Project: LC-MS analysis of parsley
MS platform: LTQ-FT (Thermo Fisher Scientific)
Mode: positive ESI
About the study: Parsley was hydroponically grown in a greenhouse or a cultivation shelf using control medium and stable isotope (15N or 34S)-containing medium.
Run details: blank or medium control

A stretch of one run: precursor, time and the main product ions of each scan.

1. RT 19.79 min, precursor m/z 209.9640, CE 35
• 139.075,2
• 168.930,5
• 191.840,100
• 195.131,3

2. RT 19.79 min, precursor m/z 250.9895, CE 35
• 136.085,9
• 137.025,11
• 175.028,13
• 180.045,18
• 195.137,9
• 209.094,16
• 210.061,31
• 223.170,7
• 232.981,100
• 234.979,18

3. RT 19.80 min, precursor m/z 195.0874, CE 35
• 89.047,4
• 132.997,3
• 138.012,100
• 139.128,2
• 151.161,5
• 162.990,3
• 167.058,4
• 176.883,81

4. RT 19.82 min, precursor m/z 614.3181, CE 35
• 478.416,40
• 539.612,10
• 550.130,12
• 552.415,24
• 568.044,100
• 572.779,35
• 595.956,16
• 596.932,41
• 597.551,44
• 599.021,41

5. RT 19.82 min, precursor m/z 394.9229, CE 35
• 241.211,11
• 293.147,15
• 339.065,47
• 348.262,11
• 349.236,28
• 350.802,14
• 352.195,31
• 353.886,100
• 365.976,10
• 377.060,29

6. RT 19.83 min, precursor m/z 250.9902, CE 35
• 117.065,7
• 136.063,12
• 174.984,13
• 180.051,13
• 181.153,9
• 195.137,7
• 208.931,21
• 209.996,19
• 233.044,100
• 235.061,14

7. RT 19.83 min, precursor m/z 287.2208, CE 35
• 162.957,21
• 199.105,19
• 225.037,36
• 241.103,29
• 246.126,35
• 258.283,26
• 269.209,100
• 270.094,19
• 271.115,28
• 272.906,16

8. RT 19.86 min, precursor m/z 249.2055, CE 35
• 101.011,7
• 115.025,32
• 116.891,12
• 172.953,100
• 193.199,14
• 203.084,8
• 204.866,9
• 207.921,14
• 221.001,11
• 230.915,55

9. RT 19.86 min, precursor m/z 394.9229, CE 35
• 149.075,25
• 187.236,30
• 276.241,35
• 283.284,26
• 321.074,18
• 339.174,31
• 353.090,26
• 353.833,50
• 371.005,22
• 377.053,100

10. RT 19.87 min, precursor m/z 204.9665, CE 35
• 105.106,15
• 132.990,20
• 148.945,83
• 158.998,71
• 160.984,52
• 164.033,47
• 176.971,36
• 182.056,20
• 187.040,100
• 189.910,40

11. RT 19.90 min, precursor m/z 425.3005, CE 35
• 287.125,18
• 313.079,23
• 338.145,63
• 379.175,18
• 383.784,83
• 384.425,27
• 389.269,27
• 405.299,18
• 407.126,100
• 409.829,25

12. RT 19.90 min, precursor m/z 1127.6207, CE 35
• 1092.591,100
• 1109.562,83

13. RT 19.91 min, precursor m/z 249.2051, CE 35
• 114.890,31
• 117.070,18
• 161.195,7
• 173.157,100
• 174.990,9
• 193.094,9
• 203.120,13
• 204.875,9
• 208.074,9
• 231.127,59

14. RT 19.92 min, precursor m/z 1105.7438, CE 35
• 979.744,72
• 1086.056,100
• 1087.615,81

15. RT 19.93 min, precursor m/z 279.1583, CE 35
• 149.056,28
• 167.078,8
• 204.861,100
• 237.202,5
• 237.964,8
• 251.024,2
• 261.114,11

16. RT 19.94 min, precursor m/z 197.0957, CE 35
• 104.954,100
• 119.023,34
• 178.958,6

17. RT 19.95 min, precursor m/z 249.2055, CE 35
• 100.849,11
• 114.837,22
• 116.933,8
• 173.099,100
• 174.959,9
• 193.181,9
• 205.016,9
• 206.962,8
• 207.952,15
• 231.050,36

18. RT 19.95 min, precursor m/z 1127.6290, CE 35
• 793.743,100
• 1023.536,84

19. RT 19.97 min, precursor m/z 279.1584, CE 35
• 149.008,25
• 166.976,7
• 204.251,7
• 204.935,100
• 222.937,2
• 233.063,3
• 238.021,7
• 243.289,2
• 261.042,8

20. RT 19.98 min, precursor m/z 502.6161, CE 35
• 320.224,19
• 341.108,34
• 388.853,20
• 442.885,18
• 447.147,16
• 457.714,15
• 474.963,20
• 479.884,39
• 485.117,100
• 485.880,16

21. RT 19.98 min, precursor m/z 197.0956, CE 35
• 104.936,100
• 118.951,34
• 178.891,7

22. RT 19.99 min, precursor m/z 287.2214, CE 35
• 125.113,18
• 163.055,21
• 186.989,15
• 203.186,11
• 225.006,11
• 227.090,16
• 243.216,11
• 246.063,35
• 258.213,11
• 269.263,100

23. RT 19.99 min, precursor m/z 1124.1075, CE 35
• 858.303,20
• 878.251,31
• 879.532,58
• 892.296,16
• 991.481,30
• 992.097,66
• 1114.883,100

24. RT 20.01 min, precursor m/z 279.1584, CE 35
• 148.959,29
• 167.087,8
• 204.223,5
• 204.953,100
• 260.930,15

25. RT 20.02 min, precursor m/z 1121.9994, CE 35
• 666.157,6
• 766.163,9
• 778.192,35
• 790.062,5
• 878.147,30
• 890.049,33
• 891.102,8
• 969.803,6
• 990.079,100
• 991.305,14

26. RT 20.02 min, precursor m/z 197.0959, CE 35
• 104.920,100
• 118.988,34
• 179.049,6

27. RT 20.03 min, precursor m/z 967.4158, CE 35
• 893.502,27
• 920.507,100

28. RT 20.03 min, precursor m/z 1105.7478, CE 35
• 1059.404,31
• 1062.856,10
• 1069.442,61
• 1088.034,32
• 1101.457,100

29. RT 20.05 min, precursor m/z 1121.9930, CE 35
• 678.392,6
• 766.131,5
• 767.164,3
• 778.079,18
• 878.087,15
• 880.211,5
• 890.160,25
• 969.938,4
• 990.137,100
• 991.172,9

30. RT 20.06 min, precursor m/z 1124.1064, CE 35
• 666.026,42
• 779.032,100
• 780.212,84
• 790.924,71
• 935.909,66
• 992.018,53
• 994.713,31
• 1079.467,34
• 1105.585,34
